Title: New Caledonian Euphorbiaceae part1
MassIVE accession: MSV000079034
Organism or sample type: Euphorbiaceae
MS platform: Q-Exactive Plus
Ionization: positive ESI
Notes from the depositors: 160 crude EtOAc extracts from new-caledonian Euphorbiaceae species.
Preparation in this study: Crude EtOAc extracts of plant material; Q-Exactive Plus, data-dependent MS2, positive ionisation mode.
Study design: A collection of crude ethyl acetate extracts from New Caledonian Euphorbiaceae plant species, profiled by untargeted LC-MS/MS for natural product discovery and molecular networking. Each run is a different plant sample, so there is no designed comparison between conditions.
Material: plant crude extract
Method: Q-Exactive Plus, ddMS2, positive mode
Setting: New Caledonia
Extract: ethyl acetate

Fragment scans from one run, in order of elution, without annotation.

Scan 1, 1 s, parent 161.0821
vs over 60%: 93.0451 120.0558 161.0823. s 25 to 60%: 68.0500 121.0638. m 5 to 25%: 54.0346 79.0296 92.0499 95.0607 96.0449 111.0553 119.0605 134.0715. w up to 5%: 69.0453.

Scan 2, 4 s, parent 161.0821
vs over 60%: 93.0451 120.0559 161.0822. s 25 to 60%: 68.0501 95.0607 121.0640 134.0714. m 5 to 25%: 54.0346 67.0297 69.0452 79.0296 96.0447 119.0605.

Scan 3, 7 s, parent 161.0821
vs over 60%: 93.0451 120.0558 161.0820. s 25 to 60%: 68.0501 96.0448 119.0606 121.0634. m 5 to 25%: 54.0346 67.0298 69.0453 79.0294 92.0496 95.0607 134.0717.

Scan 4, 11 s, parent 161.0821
vs over 60%: 93.0452 120.0558 161.0820. s 25 to 60%: 68.0500 121.0636. m 5 to 25%: 54.0344 69.0452 79.0295 92.0500 95.0607 96.0446 119.0602 134.0712. w up to 5%: 111.0555.

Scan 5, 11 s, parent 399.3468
vs over 60%: 57.0704 71.0861 101.0597. s 25 to 60%: 129.0543 158.0753.

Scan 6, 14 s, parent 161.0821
vs over 60%: 93.0452 120.0557 161.0821. s 25 to 60%: 68.0500 121.0634. m 5 to 25%: 69.0452 79.0296 92.0498 95.0608 96.0446 108.0563 111.0554 119.0605 134.0710.

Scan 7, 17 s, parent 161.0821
vs over 60%: 93.0451 120.0558 161.0821. s 25 to 60%: 121.0637. m 5 to 25%: 54.0345 68.0499 69.0453 79.0295 95.0608 96.0445 111.0555 119.0606 134.0714. w up to 5%: 92.0497.

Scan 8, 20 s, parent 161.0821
vs over 60%: 120.0557 161.0820. s 25 to 60%: 68.0501 93.0452 121.0635. m 5 to 25%: 54.0344 79.0295 80.0499 92.0500 95.0605 96.0447 108.0558 119.0602 134.0712.

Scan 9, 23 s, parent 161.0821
vs over 60%: 93.0451 120.0559 161.0826. s 25 to 60%: 68.0500 121.0634. m 5 to 25%: 59.9002 79.0295 95.0608 96.0450 111.0552 119.0604 134.0716.

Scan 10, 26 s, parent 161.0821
vs over 60%: 120.0557 161.0824. s 25 to 60%: 68.0501 93.0450. m 5 to 25%: 66.0344 79.0298 94.0530 95.0608 96.0447 116.9261 119.0602 121.0637 134.0718 146.0595.

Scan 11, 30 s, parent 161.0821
vs over 60%: 120.0559 161.0823. s 25 to 60%: 68.0499 93.0452 96.0447 121.0635. m 5 to 25%: 69.0453 79.0295 95.0606 107.0611 111.0551 134.0707.

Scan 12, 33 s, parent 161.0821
vs over 60%: 93.0452 120.0559 161.0823. s 25 to 60%: 68.0501. m 5 to 25%: 54.0344 79.0296 79.0421 95.0607 96.0449 106.8978 111.0560 119.0607 121.0632 134.0711.

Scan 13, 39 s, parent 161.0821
vs over 60%: 93.0451 120.0559 161.0822. s 25 to 60%: 68.0500 96.0446. m 5 to 25%: 54.0346 95.0608 103.9637 108.0560 119.0605 121.0639 129.8881 134.0712.

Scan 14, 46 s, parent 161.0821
vs over 60%: 120.0557 161.0820. s 25 to 60%: 68.0499 93.0451 96.0446 121.0636. m 5 to 25%: 54.0346 67.0298 69.0452 95.0609 111.0554 119.0606 134.0710 136.0505.

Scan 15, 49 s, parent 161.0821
vs over 60%: 120.0555 121.0635 161.0818. s 25 to 60%: 68.0499 93.0449. m 5 to 25%: 54.0344 67.0295 69.0451 79.0294 92.0496 95.0605 96.0445 119.0603 134.0710.

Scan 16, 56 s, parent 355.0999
vs over 60%: 192.0393. s 25 to 60%: 193.0471 355.0999. m 5 to 25%: 91.0575 185.0423. w up to 5%: 62.0191.

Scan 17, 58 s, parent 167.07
vs over 60%: 134.9198 167.0702. s 25 to 60%: 79.0217 152.9303 157.0109. m 5 to 25%: 61.0113 62.9906 71.9299 78.0139 90.9481 116.9094 142.9669 143.9672 150.9510.

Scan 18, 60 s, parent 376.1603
vs over 60%: 147.0442 179.0707. s 25 to 60%: 85.0289 137.0596 167.0703. m 5 to 25%: 97.0287 119.0494 127.0390 135.0441 149.0597 151.0753 207.0198 225.8858 256.2711.

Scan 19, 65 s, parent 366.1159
vs over 60%: 204.0632 366.1161. m 5 to 25%: 205.0664.

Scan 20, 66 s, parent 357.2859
vs over 60%: 114.0915 227.1753. s 25 to 60%: 131.1179 209.1647 244.2019 340.2585 357.2859. m 5 to 25%: 96.0811 113.1078 226.1915 228.1787 322.2486 339.2753 341.2625.

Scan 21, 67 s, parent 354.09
vs over 60%: 185.0420. m 5 to 25%: 91.0577 151.0385 186.0458 191.0311 297.0540. w up to 5%: 271.0392 285.0107.

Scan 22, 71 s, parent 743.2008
vs over 60%: 185.0420. s 25 to 60%: 221.0420 383.0947. m 5 to 25%: 186.0453 222.0457 384.0989.

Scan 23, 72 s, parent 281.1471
vs over 60%: 281.1470. m 5 to 25%: 153.0997.

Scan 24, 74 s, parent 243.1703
vs over 60%: 114.0915. s 25 to 60%: 85.0653 113.0600. m 5 to 25%: 115.0949 131.1180.

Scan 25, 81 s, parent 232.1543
vs over 60%: 114.0915. s 25 to 60%: 214.1437. m 5 to 25%: 55.0549 96.0810 101.0600 115.0949 132.1020.

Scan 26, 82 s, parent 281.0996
vs over 60%: 206.0552 281.1001. s 25 to 60%: 191.0700 235.1414. m 5 to 25%: 138.8328 150.0272 164.7936 167.0700 207.0587.

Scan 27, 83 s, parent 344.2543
vs over 60%: 114.0915. s 25 to 60%: 227.1752. m 5 to 25%: 89.0601 96.0811 131.1179 228.1595 244.2019 326.2437 327.2258.

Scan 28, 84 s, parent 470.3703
vs over 60%: 114.0915 227.1752. s 25 to 60%: 209.1649 244.2017 322.2487 340.2587 357.2858 453.3436 470.3707. m 5 to 25%: 96.0812 131.1178 226.1910 228.1588 452.3592.

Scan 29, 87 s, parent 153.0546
vs over 60%: 125.0598. s 25 to 60%: 110.0365 111.0444 139.0390 153.0546. m 5 to 25%: 71.9297 72.9377 93.0340 111.9685 126.0633 130.9666 143.0338 148.9768. w up to 5%: 123.0081.

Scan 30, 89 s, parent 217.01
vs over 60%: 157.0108. m 5 to 25%: 61.0112 69.0704 139.0000 143.0703. w up to 5%: 97.0653.
